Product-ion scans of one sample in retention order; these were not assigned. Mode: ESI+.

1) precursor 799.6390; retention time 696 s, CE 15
m/z	intensità
105.0692	227
236.2553	200
313.2727	200
359.2411	193
431.2669	193
486.2298	200
515.3675	330
516.3680	244
517.3808	393
547.4758	207
605.5545	300
606.5447	195
642.9980	293
687.9534	260
705.6527	193
716.1125	260
788.5147	307
799.6396	9999

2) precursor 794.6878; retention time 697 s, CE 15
m/z	intensità
119.9952	5742
147.1199	2433
493.3854	8012
493.3958	5434
494.3898	9999
495.3878	3130
495.4018	9164
521.4210	4055
523.4299	5541
523.4633	3532
605.5482	6742
635.3788	2364
670.4677	2297
682.5414	2905
688.4178	3918
740.6169	3242
768.5219	3581
794.6872	7148

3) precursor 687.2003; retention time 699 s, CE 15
m/z	intensità
207.0281	2888
221.0863	3374
267.0002	2129
268.9991	3293
283.0443	2946
283.0508	2610
341.0130	3293
341.0212	3051
342.0197	9999
343.0136	8002
344.0130	2088
345.0114	2141
355.0742	2289
357.0662	5156
357.0766	2113
431.0831	9149
432.0869	3012
687.1948	2810

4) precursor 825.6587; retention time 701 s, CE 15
m/z	intensità
232.1726	387
249.1458	364
509.4198	340
514.3546	504
515.3654	387
537.4404	528
546.4504	411
553.3721	469
569.4320	531
572.4480	586
590.4656	387
631.5573	457
659.5225	539
720.5045	457
757.6215	361
758.6321	588
758.6471	513
825.6584	9999

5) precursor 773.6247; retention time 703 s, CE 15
m/z	intensità
109.1010	232
195.1007	290
207.0304	344
225.0406	271
266.9962	406
281.0512	595
341.0164	377
355.0693	319
356.0710	261
429.0856	278
445.1117	199
467.3703	213
489.3565	486
517.3799	311
519.3936	252
531.3992	242
745.0324	252
773.6238	9999

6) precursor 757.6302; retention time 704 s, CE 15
m/z	intensità
181.0822	984
207.0310	1871
221.0838	2218
265.0188	687
281.0497	5629
282.0486	2160
341.0156	4497
342.0135	625
344.9780	609
355.0670	609
356.0724	859
368.2945	640
415.0273	859
462.3175	796
489.3513	718
503.1103	703
653.4473	1171
757.6295	9999

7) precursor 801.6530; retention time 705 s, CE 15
m/z	intensità
205.1926	691
265.2761	810
303.3037	644
305.1333	929
316.2702	1239
425.3365	786
518.3867	3004
523.4520	739
538.7460	810
546.4151	882
578.5192	810
602.8474	715
606.5427	1001
659.0787	1191
671.5963	739
740.4972	906
799.6453	667
801.6531	9999

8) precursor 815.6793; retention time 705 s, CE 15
m/z	intensità
110.1057	1001
209.0748	1061
271.2234	1120
308.2932	1031
337.2738	1160
353.7160	1002
509.3953	972
515.4109	1738
520.4486	1149
530.3801	884
562.5078	1709
575.5029	972
587.4559	1120
644.5057	1061
766.8684	854
774.5620	914
778.5511	914
815.6707	9999

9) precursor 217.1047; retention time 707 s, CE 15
m/z	intensità
104.0768	1180
104.9475	1180
105.0690	2049
109.0146	1118
119.0071	1305
129.0697	1611
142.0658	1802
143.0766	1739
144.0806	3413
148.0865	1490
150.1006	1305
157.0820	1180
159.0934	2236
162.1530	1094
193.1441	1677
198.1033	1677
199.1148	1739
217.1067	9999

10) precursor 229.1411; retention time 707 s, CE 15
m/z	intensità
107.0623	4743
131.0614	2785
142.0837	2307
144.0823	6025
145.0755	2693
148.0879	9999
170.0989	2805
173.0682	2563
174.1268	8461
185.1068	3332
186.0668	2179
186.1105	3462
190.1019	5258
197.0972	5512
203.1638	4101
213.1153	4487
216.1156	3076
229.1434	4101

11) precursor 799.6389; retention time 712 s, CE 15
m/z	intensità
107.0879	202
181.0820	306
269.0568	341
327.8687	237
499.0811	185
515.3712	336
517.3802	524
544.4289	213
553.5157	225
558.8448	190
658.0859	277
669.5583	254
687.8854	202
716.6613	260
744.8051	265
781.6998	271
799.6344	9999
799.6485	2502

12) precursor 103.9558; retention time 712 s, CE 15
m/z	intensità
103.7624	9999

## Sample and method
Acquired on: Waters SYNAPT G2-S
